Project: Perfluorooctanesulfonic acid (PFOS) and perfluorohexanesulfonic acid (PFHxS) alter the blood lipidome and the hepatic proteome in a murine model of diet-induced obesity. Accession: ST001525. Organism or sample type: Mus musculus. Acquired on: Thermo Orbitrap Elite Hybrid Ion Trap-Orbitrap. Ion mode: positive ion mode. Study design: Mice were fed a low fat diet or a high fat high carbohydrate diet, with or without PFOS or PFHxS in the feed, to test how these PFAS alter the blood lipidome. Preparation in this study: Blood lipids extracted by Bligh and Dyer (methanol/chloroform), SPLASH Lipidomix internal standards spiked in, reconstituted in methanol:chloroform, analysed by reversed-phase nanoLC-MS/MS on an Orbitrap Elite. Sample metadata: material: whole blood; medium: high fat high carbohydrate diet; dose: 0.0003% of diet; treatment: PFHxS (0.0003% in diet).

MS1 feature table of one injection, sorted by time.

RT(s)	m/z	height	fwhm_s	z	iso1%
2652	428.431	1.8e3	23	-	-
2656	363.250	6.9e3	18	-	-
2656	355.495	2.1e3	78	-	-
2656	354.629	2.0e3	38	-	-
2656	428.631	1.8e3	20	-	-
2658	429.558	3.1e3	16	-	-
2658	429.614	2.9e3	46	-	-
2658	429.622	2.6e3	18	-	-
2658	354.680	2.5e3	23	-	-
2658	428.618	2.5e3	117	-	-
2658	354.675	2.4e3	44	-	-
2658	355.385	2.2e3	58	-	-
2658	354.752	2.2e3	71	-	-
2658	354.725	2.2e3	31	-	-
2658	457.350	2.2e3	14	-	-
2658	1407.362	2.1e3	33	-	-
2658	355.538	2.0e3	33	-	-
2658	464.130	2.0e3	20	-	-
2658	355.419	1.9e3	16	-	-
2658	354.573	1.7e3	35	-	-
2661	580.123	1.2e4	52	-	-
2661	427.923	7.8e3	44	-	-
2661	375.077	7.6e3	31	-	-
2661	354.806	5.4e3	29	-	-
2661	355.559	4.9e3	15	-	-
2661	611.167	4.8e3	27	-	-
2661	354.785	4.6e3	20	-	-
2661	355.333	4.4e3	33	-	-
2661	355.521	4.2e3	15	-	-
2661	354.744	3.9e3	22	-	-
2661	354.623	3.6e3	46	-	-
2661	355.462	3.6e3	12	-	-
2661	355.354	3.5e3	25	-	-
2661	429.688	3.4e3	20	-	-
2661	649.122	3.2e3	15	-	-
2661	355.424	3.2e3	16	-	-
2661	355.598	3.1e3	70	-	-
2661	354.566	3.0e3	23	-	-
2661	354.714	3.0e3	22	-	-
2661	429.526	2.9e3	16	-	-
2661	428.579	2.7e3	52	-	-
2661	354.790	2.7e3	25	-	-
2661	354.739	2.7e3	18	-	-
2661	355.804	2.6e3	20	-	-
2661	355.444	2.5e3	34	-	-
2661	355.489	2.5e3	70	-	-
2661	429.604	2.4e3	16	-	-
2661	354.583	2.4e3	56	-	-
2661	354.542	2.3e3	96	-	-
2661	355.396	2.3e3	39	-	-
2661	355.591	2.2e3	12	-	-
2661	355.625	2.0e3	15	-	-
2661	428.419	1.9e3	25	-	-
2661	428.482	1.8e3	15	-	-
2663	389.112	1.2e4	19	1	23
2663	354.654	5.6e3	18	-	-
2663	354.616	3.2e3	18	-	-
2663	355.482	3.2e3	16	-	-
2663	354.719	2.9e3	15	-	-
2663	428.538	2.9e3	15	-	-
2663	432.265	2.7e3	23	-	-
2663	354.700	2.5e3	109	-	-
2663	355.571	2.5e3	22	-	-
2663	355.485	2.5e3	23	-	-
2663	355.577	2.4e3	46	-	-
2663	354.661	2.3e3	102	-	-
2663	355.509	2.3e3	19	-	-
2663	355.438	2.0e3	52	-	-
2668	354.756	4.0e3	29	-	-
2668	355.416	3.5e3	23	-	-
2668	354.733	2.9e3	12	-	-
2668	428.671	2.7e3	69	-	-
2668	355.412	2.4e3	23	-	-
2668	354.591	2.2e3	29	-	-
2670	360.066	4.3e3	42	-	-
2670	402.989	3.3e3	11	-	-
2670	450.114	3.1e3	46	-	-
2670	428.545	2.4e3	106	-	-
2670	399.039	2.3e3	33	-	-
2670	429.423	2.2e3	24	-	-
2670	428.640	2.2e3	34	-	-
2670	354.776	1.9e3	44	-	-
2674	712.162	8.9e3	24	1	19
2674	603.155	7.2e3	17	-	-
2674	877.198	4.9e3	21	-	-
2674	433.046	4.9e3	28	-	-
2674	695.113	4.5e3	85	-	-
2674	1299.317	4.1e3	30	1	85
2674	1098.257	3.9e3	34	-	-
2674	1075.304	3.6e3	30	-	-
2674	520.339	3.5e3	91	-	-
2674	355.338	3.4e3	42	-	-
2674	1171.274	3.3e3	30	1	75
2674	354.345	3.3e3	39	-	-
2674	783.571	3.3e3	95	-	-
2674	429.519	3.3e3	34	-	-
2674	487.076	3.2e3	79	-	-
2674	429.657	3.1e3	42	-	-
2674	428.516	3.1e3	69	-	-
2674	477.037	3.1e3	66	-	-
2674	429.539	3.1e3	37	-	-
2674	428.594	3.0e3	63	-	-
2674	473.024	2.9e3	27	-	-
2674	428.658	2.8e3	33	-	-
2674	429.648	2.8e3	65	-	-
2674	853.249	2.7e3	39	-	-
2674	983.255	2.7e3	80	-	-
2674	429.560	2.6e3	28	-	-
2674	419.038	2.4e3	63	-	-
2674	1410.362	2.3e3	55	-	-
2674	550.058	2.3e3	93	-	-
2674	428.732	2.1e3	21	-	-
2679	693.115	1.0e4	36	-	-
2679	381.298	5.5e3	21	-	-
2679	494.050	2.1e3	37	-	-
2683	850.249	1.3e4	32	1	78
2683	801.179	1.2e4	32	1	52
2683	639.627	1.1e4	74	1	52
2683	832.238	8.5e3	62	-	-
2683	908.235	5.8e3	24	1	58
2683	834.237	4.9e3	58	1	63
2683	519.102	4.6e3	80	-	-
2683	746.603	4.5e3	32	-	-
2683	911.214	4.1e3	68	-	-
2683	414.057	4.0e3	58	-	-
2683	753.173	3.8e3	42	-	-
2683	877.177	3.1e3	102	-	-
2683	370.355	2.9e3	85	-	-
2683	1081.259	2.8e3	68	-	-
2683	678.176	2.7e3	72	-	-
2683	553.016	2.6e3	55	-	-
2683	571.184	2.5e3	25	-	-
2683	768.135	2.5e3	38	-	-
2683	485.114	2.2e3	67	-	-
2687	467.156	2.6e3	17	-	-
2691	469.117	1.4e4	34	1	27
2704	405.960	2.0e3	38	-	-
2708	779.210	4.8e3	17	-	-
2708	787.602	2.0e3	34	-	-
2708	428.677	1.9e3	34	-	-
2708	384.951	1.7e3	34	-	-
2712	397.383	1.0e4	113	1	33
2712	628.512	8.8e3	22	-	-
2712	778.210	5.4e3	17	-	-
2712	429.469	3.1e3	102	-	-
2712	860.182	3.0e3	38	-	-
2716	931.201	6.4e3	46	1	67
2716	569.401	4.3e3	17	-	-
2716	613.427	4.0e3	30	-	-
2716	402.021	3.4e3	82	-	-
2716	765.154	3.4e3	72	-	-
2716	354.195	3.2e3	67	-	-
2716	675.378	3.2e3	38	-	-
2716	719.404	3.0e3	26	-	-
2716	623.075	2.8e3	34	-	-
2716	429.727	2.0e3	38	-	-
2716	428.723	1.8e3	22	-	-
2721	429.598	2.2e3	38	-	-
2725	524.115	7.3e3	50	-	-
2725	429.615	4.7e3	42	-	-
2725	513.143	3.6e3	55	-	-
2729	562.143	1.2e4	30	-	-
2729	385.117	4.5e3	46	-	-
2733	576.159	1.6e4	30	1	39
2733	563.143	7.4e3	21	-	-
2733	933.200	5.0e3	34	-	-
2733	609.988	4.5e3	119	-	-
2733	538.143	4.0e3	46	-	-
2733	460.988	3.6e3	59	-	-
2733	471.135	3.1e3	113	-	-
2733	679.173	2.8e3	25	-	-
2733	641.088	2.8e3	76	-	-
2733	953.214	2.8e3	25	-	-
2733	492.035	2.8e3	99	-	-
2733	404.944	2.6e3	54	-	-
2733	766.156	2.4e3	63	-	-
2733	705.131	2.3e3	25	-	-
2733	443.141	2.2e3	59	-	-
2738	543.135	1.1e4	25	1	50
2738	354.337	4.8e3	84	-	-
2738	428.480	3.2e3	63	-	-
2738	428.628	3.1e3	25	-	-
2738	908.236	2.8e3	17	-	-
2738	429.556	2.8e3	46	-	-
2738	429.583	2.6e3	107	-	-
2738	473.024	2.3e3	59	-	-
2738	758.220	2.1e3	30	-	-
2742	875.178	3.7e3	113	-	-
2742	354.347	3.0e3	122	-	-
2746	411.133	6.8e3	46	-	-
2746	428.390	5.0e3	55	-	-
2746	478.997	4.9e3	55	-	-
2746	476.039	3.5e3	118	-	-
2746	428.514	3.5e3	21	-	-
2746	428.489	3.5e3	59	-	-
2746	429.575	3.2e3	46	-	-
2746	428.686	3.2e3	21	-	-
2746	354.544	3.0e3	25	-	-
2746	428.439	2.7e3	67	-	-
2746	428.715	2.7e3	25	-	-
